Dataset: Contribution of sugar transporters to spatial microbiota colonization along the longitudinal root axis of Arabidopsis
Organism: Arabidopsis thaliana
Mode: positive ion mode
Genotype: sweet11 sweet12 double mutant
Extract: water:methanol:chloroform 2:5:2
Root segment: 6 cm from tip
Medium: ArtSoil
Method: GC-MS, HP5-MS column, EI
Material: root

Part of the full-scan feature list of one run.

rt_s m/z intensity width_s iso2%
938 139.1 3.2e3 1 -
938 153.1 3.1e3 2 -
938 209.1 2.7e3 2 -
938 242.1 2.6e3 1 -
938 162.0 2.5e3 2 -
938 200.1 2.4e3 2 -
938 196.1 2.2e3 2 -
938 181.1 2.1e3 2 -
938 158.0 2.0e3 2 -
938 204.1 1.1e4 2 -
938 169.0 6.8e3 2 -
938 189.0 6.2e3 2 -
938 219.1 5.6e3 2 -
938 231.1 4.0e3 2 -
938 163.0 2.8e3 2 -
938 332.1 2.5e3 2 -
942 169.1 4.2e3 2 -
942 282.2 9.5e3 2 10
942 238.1 4.4e3 1 -
942 319.1 5.4e3 2 -
942 292.1 5.0e3 2 -
943 333.1 6.9e3 2 19
943 305.1 6.5e3 3 -
943 318.1 2.0e3 2 -
944 201.1 2.8e3 2 -
944 264.0 2.6e3 2 -
944 204.0 5.8e3 3 -
944 234.0 5.4e3 2 17
944 206.0 2.5e3 4 -
947 143.0 4.7e3 2 -
947 144.0 3.8e3 2 -
947 232.0 3.0e3 2 -
952 289.1 3.3e3 3 -
952 200.0 2.9e3 3 -
953 156.0 6.5e3 2 -
953 155.0 4.2e3 2 -
953 354.1 4.8e3 2 17
955 334.1 2.4e3 3 -
955 292.1 2.6e3 2 -
955 333.1 5.7e3 2 -
956 360.1 3.6e3 2 -
956 374.2 9.2e3 2 23
956 173.0 6.0e3 3 -
956 116.0 5.5e3 3 -
956 72.1 4.9e3 6 -
956 188.0 4.3e3 3 -
956 174.0 3.3e3 3 -
956 201.0 2.2e3 3 -
957 100.0 1.6e4 3 -
957 242.0 2.1e3 2 -
957 359.1 1.1e4 3 -
957 101.0 6.6e3 3 -
957 171.0 5.9e3 7 -
957 172.0 4.1e3 3 -
957 99.0 3.1e3 4 -
960 130.0 9.7e3 3 -
960 257.1 9.1e3 4 -
960 202.0 7.9e3 2 -
960 186.0 7.7e3 2 -
960 158.0 5.7e3 2 -
960 213.1 4.9e3 2 -
960 232.0 4.8e3 2 -
960 84.0 4.3e3 2 -
960 115.0 4.1e3 6 -
960 132.0 4.1e3 7 -
960 142.0 4.0e3 3 -
960 89.0 3.8e3 3 -
960 102.0 3.5e3 3 -
960 128.0 3.4e3 3 -
960 228.0 3.1e3 2 -
960 303.1 2.5e3 11 -
960 144.0 2.2e3 5 -
960 241.0 2.1e3 2 -
960 227.0 1.1e4 2 -
960 185.0 3.7e3 2 -
960 170.0 3.6e3 2 -
960 216.1 3.3e3 3 -
960 156.0 3.0e3 3 -
961 383.1 6.7e3 2 26
961 299.0 2.2e3 2 24
961 187.0 1.1e4 2 -
961 439.2 3.3e3 9 -
962 437.2 1.2e4 11 -
963 309.1 7.9e3 4 -
963 382.1 2.6e3 2 -
963 146.1 7.5e3 2 -
963 118.0 3.2e3 7 -
963 310.1 3.1e3 2 -
963 410.1 3.0e3 2 -
963 438.2 5.4e3 11 -
963 292.1 3.3e3 5 -
964 338.1 2.5e3 2 17
964 466.2 3.2e3 5 -
965 262.1 1.3e4 5 -
965 323.1 1.0e4 5 -
965 119.0 7.1e3 7 -
965 324.1 6.5e3 5 -
965 347.1 3.5e3 8 -
965 261.1 7.4e3 7 -
965 351.1 7.4e3 5 23
